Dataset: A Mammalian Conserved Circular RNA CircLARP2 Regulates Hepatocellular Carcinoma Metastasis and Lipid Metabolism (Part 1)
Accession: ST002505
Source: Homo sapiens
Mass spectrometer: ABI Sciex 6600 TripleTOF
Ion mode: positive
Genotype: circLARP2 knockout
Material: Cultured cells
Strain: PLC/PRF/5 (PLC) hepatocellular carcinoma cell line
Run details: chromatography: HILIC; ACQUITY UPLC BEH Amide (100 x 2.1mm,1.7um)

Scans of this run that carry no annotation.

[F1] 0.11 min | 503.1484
major [over 15%] | 73.0419, 89.0586, 98.9171, 147.0632, 213.0598, 221.0842, 281.0499, 317.0645, 317.0795, 341.0082

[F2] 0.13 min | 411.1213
major [over 15%] | 89.0546, 121.0288, 317.0695, 393.3640, 411.1154

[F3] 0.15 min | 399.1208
major [over 15%] | 213.0536
minor [up to 15%] | 71.0880, 101.0670, 111.0422, 129.0542

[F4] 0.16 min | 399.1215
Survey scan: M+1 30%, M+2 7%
major [over 15%] | 213.0557, 399.1263
minor [up to 15%] | 71.0833, 85.0988, 111.0452, 129.0542, 157.0620, 296.2905, 296.3001

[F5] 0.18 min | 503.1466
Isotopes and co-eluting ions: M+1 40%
major [over 15%] | 89.0560, 89.0639, 121.0304, 123.9385, 133.0824, 241.9842, 281.0381, 281.0594, 409.1035
minor [up to 15%] | 73.0383

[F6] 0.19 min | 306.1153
major [over 15%] | 71.0856, 107.9660, 120.0430, 120.0522, 184.8965, 213.0578, 213.0680, 225.8484, 226.2329, 289.0785

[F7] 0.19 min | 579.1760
major [over 15%] | 107.9631

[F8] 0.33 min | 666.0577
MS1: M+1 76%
major [over 15%] | 666.0630
minor [up to 15%] | 263.0685, 350.0379, 357.0131, 359.0098, 501.0162, 501.0414, 501.0634, 514.0334, 514.0526

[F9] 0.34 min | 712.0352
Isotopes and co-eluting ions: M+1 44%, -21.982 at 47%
major [over 15%] | 666.0594, 671.0699, 694.2881, 712.0284

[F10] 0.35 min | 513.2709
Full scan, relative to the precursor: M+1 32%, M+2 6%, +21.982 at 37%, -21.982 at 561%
major [over 15%] | 513.2659
minor [up to 15%] | 89.0573, 133.0841, 134.0845, 307.1077, 327.2056, 401.1389, 457.1912, 457.2153, 457.2453

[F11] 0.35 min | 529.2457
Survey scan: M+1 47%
major [over 15%] | 513.2659

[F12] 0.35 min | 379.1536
major [over 15%] | 267.0171, 267.0516, 323.0805

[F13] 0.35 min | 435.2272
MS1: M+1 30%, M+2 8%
major [over 15%] | 57.0675, 149.0947, 175.0178, 267.0424, 267.0493, 323.1133, 379.1746
minor [up to 15%] | 75.0017, 149.1049, 231.0690

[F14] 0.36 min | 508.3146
major [over 15%] | 149.0981, 379.1609, 379.1800, 435.2066, 435.2242, 435.2506, 491.2912, 491.3037

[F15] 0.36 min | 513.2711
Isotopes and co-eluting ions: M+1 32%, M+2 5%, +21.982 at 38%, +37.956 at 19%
major [over 15%] | 89.0560, 133.0824, 177.1061, 178.1117, 307.1003, 307.1175, 328.1976, 457.1642, 457.2093, 495.2673

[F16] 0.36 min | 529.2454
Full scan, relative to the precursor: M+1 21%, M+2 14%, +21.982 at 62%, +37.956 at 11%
major [over 15%] | 473.1689

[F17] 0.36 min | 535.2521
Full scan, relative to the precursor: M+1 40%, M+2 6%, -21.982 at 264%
major [over 15%] | 329.0842
minor [up to 15%] | 206.1531, 329.0587, 329.1198, 507.2760, 507.3203

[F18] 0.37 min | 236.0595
major [over 15%] | 57.0685, 57.0749, 84.0816, 87.0451, 116.0521, 124.0841, 126.9715, 174.0672, 180.1127, 206.0946

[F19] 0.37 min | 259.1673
major [over 15%] | 57.0653, 83.0540, 95.0809, 101.0585, 111.0363, 259.1675

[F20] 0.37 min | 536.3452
major [over 15%] | 147.0598, 221.0821, 281.0546, 326.9641, 326.9845, 329.0893, 341.0056, 415.0424, 491.2756, 491.3161

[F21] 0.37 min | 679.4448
major [over 15%] | 567.2929, 623.3491, 623.4088, 623.4298, 679.4539

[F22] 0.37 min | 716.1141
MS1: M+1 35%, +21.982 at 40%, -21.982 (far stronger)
major [over 15%] | 226.0110, 698.3002, 716.1064

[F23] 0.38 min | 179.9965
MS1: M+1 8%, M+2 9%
major [over 15%] | 59.9881, 88.0246, 116.0521
minor [up to 15%] | 45.0351, 57.0653, 59.9990, 137.0591

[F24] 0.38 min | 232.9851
major [over 15%] | 133.0873, 161.0851, 162.0854
minor [up to 15%] | 71.0513, 72.0462, 100.0791, 134.0927, 147.0581, 160.0666, 161.0566

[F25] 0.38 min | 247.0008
major [over 15%] | 93.0651, 136.0606, 233.1778

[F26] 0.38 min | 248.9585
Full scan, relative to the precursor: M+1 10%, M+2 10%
major [over 15%] | 59.9881, 72.0390, 88.0193, 116.0506, 172.9659, 203.0797

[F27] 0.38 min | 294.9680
major [over 15%] | 136.0574

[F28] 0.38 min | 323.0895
major [over 15%] | 183.0953

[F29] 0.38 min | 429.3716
major [over 15%] | 98.9856, 153.0237, 218.9602, 232.9805, 341.0108

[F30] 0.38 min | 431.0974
major [over 15%] | 98.9814, 142.9295, 311.1248

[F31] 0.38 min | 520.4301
major [over 15%] | 133.0824, 351.3141, 473.4166, 473.4471

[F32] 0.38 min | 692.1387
major [over 15%] | 692.1312, 692.1459, 692.1718, 692.1977

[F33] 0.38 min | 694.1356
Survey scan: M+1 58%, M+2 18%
major [over 15%] | 373.0293, 373.0483, 468.1905

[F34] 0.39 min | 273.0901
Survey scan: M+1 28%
major [over 15%] | 273.0927, 273.1205, 273.1670

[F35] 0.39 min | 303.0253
major [over 15%] | 57.0675, 85.0962, 89.0573, 223.0736

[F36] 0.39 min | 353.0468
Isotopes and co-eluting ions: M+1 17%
major [over 15%] | 273.0880
minor [up to 15%] | 116.0506, 142.9379, 232.9805, 255.0733, 271.0668

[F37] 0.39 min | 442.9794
major [over 15%] | 232.9826, 233.0233
minor [up to 15%] | 261.0145, 307.1200, 363.1433

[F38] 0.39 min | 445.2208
major [over 15%] | 202.9635, 207.0276, 341.0004, 341.0238

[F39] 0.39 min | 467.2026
major [over 15%] | 198.9695, 242.9470, 311.0877, 355.0589, 355.0986, 467.1968

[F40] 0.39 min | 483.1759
major [over 15%] | 283.1623, 307.1052, 307.1249, 330.1557, 363.1487, 363.1647

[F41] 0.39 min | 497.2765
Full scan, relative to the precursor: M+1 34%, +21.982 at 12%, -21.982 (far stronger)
major [over 15%] | 441.2045, 441.2163, 441.2458, 497.2834
minor [up to 15%] | 283.1623, 495.7272

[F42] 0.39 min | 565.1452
major [over 15%] | 232.9912, 355.1383, 355.1674

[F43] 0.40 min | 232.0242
major [over 15%] | 161.0869
minor [up to 15%] | 105.0583, 105.0670, 118.0636, 119.0351, 132.0857, 133.0922, 146.0714, 150.0691, 160.0719

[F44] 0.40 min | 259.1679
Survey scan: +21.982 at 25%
major [over 15%] | 57.0675, 101.0641, 161.0708, 188.0782

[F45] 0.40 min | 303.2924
major [over 15%] | 45.0313, 71.0797, 107.0830, 285.1070

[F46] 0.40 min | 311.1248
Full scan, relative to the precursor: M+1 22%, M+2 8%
major [over 15%] | 69.0636, 121.1046, 123.1155, 142.9447

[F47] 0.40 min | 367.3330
major [over 15%] | 105.0598, 109.0991, 133.0970, 159.1115

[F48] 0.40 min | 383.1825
major [over 15%] | 89.0533, 107.0641, 142.9363, 149.1273, 181.0626, 197.0514, 369.2906

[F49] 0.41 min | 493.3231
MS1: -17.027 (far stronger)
major [over 15%] | 251.0563, 307.1126, 308.0959, 363.1701, 364.1696, 364.1911, 419.2211, 420.2374, 436.2215, 437.2318

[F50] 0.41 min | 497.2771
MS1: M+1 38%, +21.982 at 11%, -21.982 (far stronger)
major [over 15%] | 441.2045, 497.2834
minor [up to 15%] | 441.2311, 495.7334

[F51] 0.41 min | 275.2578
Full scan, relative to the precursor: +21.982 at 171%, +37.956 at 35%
major [over 15%] | 45.0322, 57.0696, 71.0821

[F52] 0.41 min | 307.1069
major [over 15%] | 59.0623, 121.0226, 182.0832, 213.0495, 251.0541, 264.0472

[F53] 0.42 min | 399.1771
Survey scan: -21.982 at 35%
major [over 15%] | 142.9363, 213.0639, 273.0834

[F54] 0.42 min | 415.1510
major [over 15%] | 119.0903, 415.1570
minor [up to 15%] | 89.0573, 133.0824

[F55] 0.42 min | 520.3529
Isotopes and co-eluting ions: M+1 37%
major [over 15%] | 46.0631, 133.0841, 307.1027, 363.1540, 363.1754, 419.2298, 419.2528, 473.4227, 475.2866, 475.3080

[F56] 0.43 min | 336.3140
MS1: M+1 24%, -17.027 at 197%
major [over 15%] | 45.0304, 55.0527, 57.0664, 69.0648, 69.0729, 71.0833, 77.0355, 81.0720, 89.0573, 109.0962

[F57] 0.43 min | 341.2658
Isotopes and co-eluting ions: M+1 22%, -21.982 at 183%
major [over 15%] | 73.0431, 81.0682, 91.0495, 165.0598, 167.0934, 229.0272, 229.0463, 264.0746, 341.2625

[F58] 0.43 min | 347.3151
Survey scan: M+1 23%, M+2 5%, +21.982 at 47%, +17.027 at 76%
major [over 15%] | 45.0351, 89.0573

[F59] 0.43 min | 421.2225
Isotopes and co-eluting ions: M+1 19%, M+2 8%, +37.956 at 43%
major [over 15%] | 341.2599
minor [up to 15%] | 308.1132, 365.1867

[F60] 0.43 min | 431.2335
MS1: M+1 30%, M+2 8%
major [over 15%] | 98.9842, 261.0258, 263.0526, 319.1070, 319.1221, 337.0469, 375.1656
minor [up to 15%] | 208.9651, 337.0650, 375.2119

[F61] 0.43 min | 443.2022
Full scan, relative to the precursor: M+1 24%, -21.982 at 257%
major [over 15%] | 59.0612, 142.9329, 232.9805, 232.9955, 233.0148, 233.0212, 385.1687

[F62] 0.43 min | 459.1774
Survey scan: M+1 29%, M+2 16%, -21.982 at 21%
major [over 15%] | 403.1960, 459.1734

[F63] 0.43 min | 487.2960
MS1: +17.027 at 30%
major [over 15%] | 319.1096, 375.1629, 431.2406
minor [up to 15%] | 57.0696, 263.0412, 374.0124, 375.2200

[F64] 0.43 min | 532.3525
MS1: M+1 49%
major [over 15%] | 46.0688, 133.0824, 375.1656, 375.1955, 431.2172, 435.3532, 435.3825, 487.1946, 487.2908, 487.3125

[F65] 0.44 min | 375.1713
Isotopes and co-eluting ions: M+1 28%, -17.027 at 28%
major [over 15%] | 263.0412, 263.0685, 319.1020, 319.1246

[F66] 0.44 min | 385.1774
major [over 15%] | 55.0527, 67.0535, 91.0549, 95.0823, 105.0684, 115.0446, 133.1035, 385.1742

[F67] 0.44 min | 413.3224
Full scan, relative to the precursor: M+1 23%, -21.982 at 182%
major [over 15%] | 372.1830, 413.3179
minor [up to 15%] | 142.9279, 301.1235, 372.1559

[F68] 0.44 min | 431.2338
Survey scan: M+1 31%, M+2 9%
major [over 15%] | 57.0685, 73.0431, 98.9842, 261.0236, 263.0457, 319.1045, 319.1271, 326.9667, 375.1574, 375.1792

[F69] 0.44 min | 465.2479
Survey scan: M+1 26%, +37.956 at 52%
major [over 15%] | 385.3094

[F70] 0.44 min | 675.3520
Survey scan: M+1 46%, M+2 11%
major [over 15%] | 675.3467
minor [up to 15%] | 83.0488, 107.0452, 149.0535, 149.0655, 163.1068, 205.1133, 513.2308, 513.2595, 513.2818

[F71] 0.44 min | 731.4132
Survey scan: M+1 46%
major [over 15%] | 731.4169
minor [up to 15%] | 83.0501, 163.1068, 163.1175, 205.1214, 509.2878, 569.3062, 675.3211, 675.3613, 675.3905

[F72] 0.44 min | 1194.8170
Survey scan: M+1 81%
major [over 15%] | 1194.8297
minor [up to 15%] | 731.4055, 731.4473, 841.4248, 897.4875, 953.5392, 953.5782, 1191.0586

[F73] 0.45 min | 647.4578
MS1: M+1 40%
major [over 15%] | 647.4597
minor [up to 15%] | 441.2872, 495.2736, 551.3347

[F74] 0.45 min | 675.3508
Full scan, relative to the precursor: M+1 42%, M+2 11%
major [over 15%] | 551.3281, 607.3911, 663.4580, 675.3576
minor [up to 15%] | 495.2736

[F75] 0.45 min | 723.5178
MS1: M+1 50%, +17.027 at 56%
major [over 15%] | 133.1003
minor [up to 15%] | 91.0562, 153.0915

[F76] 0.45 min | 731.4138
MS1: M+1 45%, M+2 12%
major [over 15%] | 731.4055
minor [up to 15%] | 133.1051, 163.1050, 163.1247, 205.1173, 205.1294, 569.2961, 729.1119

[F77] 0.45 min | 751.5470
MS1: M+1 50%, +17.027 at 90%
major [over 15%] | 133.0987, 751.5397
minor [up to 15%] | 91.0535, 147.0768, 153.0881, 663.4399

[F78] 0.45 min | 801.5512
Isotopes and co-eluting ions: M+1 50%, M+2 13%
major [over 15%] | 219.1744

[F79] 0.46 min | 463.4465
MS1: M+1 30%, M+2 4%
major [over 15%] | 463.4502
minor [up to 15%] | 342.0184, 407.3942

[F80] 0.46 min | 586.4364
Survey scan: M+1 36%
major [over 15%] | 474.3098, 530.3714
minor [up to 15%] | 418.2578

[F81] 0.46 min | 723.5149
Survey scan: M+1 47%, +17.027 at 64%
major [over 15%] | 133.1003
minor [up to 15%] | 91.0535, 147.0820, 663.4653, 723.5108

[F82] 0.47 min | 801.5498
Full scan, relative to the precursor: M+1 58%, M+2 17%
major [over 15%] | 219.1744

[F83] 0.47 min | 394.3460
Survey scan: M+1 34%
major [over 15%] | 394.3457
minor [up to 15%] | 134.0959, 151.0260, 322.2399, 323.2447

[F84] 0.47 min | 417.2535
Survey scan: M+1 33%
major [over 15%] | 116.0506, 172.1168, 249.0631, 305.1309, 361.1964
minor [up to 15%] | 57.0717, 59.9892, 88.0167, 213.9592, 394.3512

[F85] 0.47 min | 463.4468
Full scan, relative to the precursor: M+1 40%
major [over 15%] | 463.4471
minor [up to 15%] | 342.0106, 351.3089, 407.3772

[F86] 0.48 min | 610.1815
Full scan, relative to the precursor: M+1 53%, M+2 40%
major [over 15%] | 221.0758, 281.0523, 355.0695
minor [up to 15%] | 147.0683, 266.9896, 400.9869, 415.0367, 497.2677, 498.2552, 554.3182

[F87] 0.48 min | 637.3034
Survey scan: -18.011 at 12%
major [over 15%] | 581.2440, 637.3057
minor [up to 15%] | 525.1804

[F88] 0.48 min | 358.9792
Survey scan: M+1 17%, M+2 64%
major [over 15%] | 88.0207, 116.0537
minor [up to 15%] | 59.9914, 211.9618, 239.9599, 358.9806

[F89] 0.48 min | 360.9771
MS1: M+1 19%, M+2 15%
major [over 15%] | 88.0220, 116.0521
minor [up to 15%] | 59.9925, 72.0796, 118.0468, 213.9592, 241.9711, 360.9748

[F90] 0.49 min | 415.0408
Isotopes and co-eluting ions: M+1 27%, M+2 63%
major [over 15%] | 59.9892, 107.0510, 116.0537, 172.1150
minor [up to 15%] | 57.0675, 119.0826, 128.1411, 211.9659, 239.9686, 326.9717

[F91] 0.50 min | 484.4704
major [over 15%] | 228.2325, 283.2593, 484.4659
minor [up to 15%] | 88.0800, 200.2003, 246.2325, 255.2305, 256.2664, 311.3033, 482.9639

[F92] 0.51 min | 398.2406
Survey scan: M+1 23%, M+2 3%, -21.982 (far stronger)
major [over 15%] | 398.2396
minor [up to 15%] | 376.2578

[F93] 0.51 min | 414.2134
major [over 15%] | 414.2184
minor [up to 15%] | 57.0728, 112.0797, 121.0644, 129.0941, 143.0673, 185.1488, 256.2552, 256.2642, 398.2452

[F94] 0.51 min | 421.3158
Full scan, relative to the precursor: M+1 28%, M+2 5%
major [over 15%] | 376.2551

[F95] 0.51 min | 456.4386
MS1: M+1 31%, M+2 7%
major [over 15%] | 200.2003, 283.2640, 376.2606
minor [up to 15%] | 218.2123, 227.2041, 228.2283, 256.2529, 256.2777

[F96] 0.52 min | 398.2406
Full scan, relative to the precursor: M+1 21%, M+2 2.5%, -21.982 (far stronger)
major [over 15%] | 398.2367
minor [up to 15%] | 376.2659

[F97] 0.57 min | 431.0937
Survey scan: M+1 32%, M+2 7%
major [over 15%] | 181.0589, 257.0996, 273.0905, 274.0969, 431.0920
minor [up to 15%] | 119.0812, 133.0614, 154.1157, 154.1296, 256.0889

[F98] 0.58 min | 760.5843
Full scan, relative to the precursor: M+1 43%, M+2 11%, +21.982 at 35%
major [over 15%] | 184.0719, 760.5847

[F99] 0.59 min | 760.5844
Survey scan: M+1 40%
major [over 15%] | 184.0758, 760.5887

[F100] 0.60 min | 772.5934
major [over 15%] | 184.0739, 758.5787, 772.5874
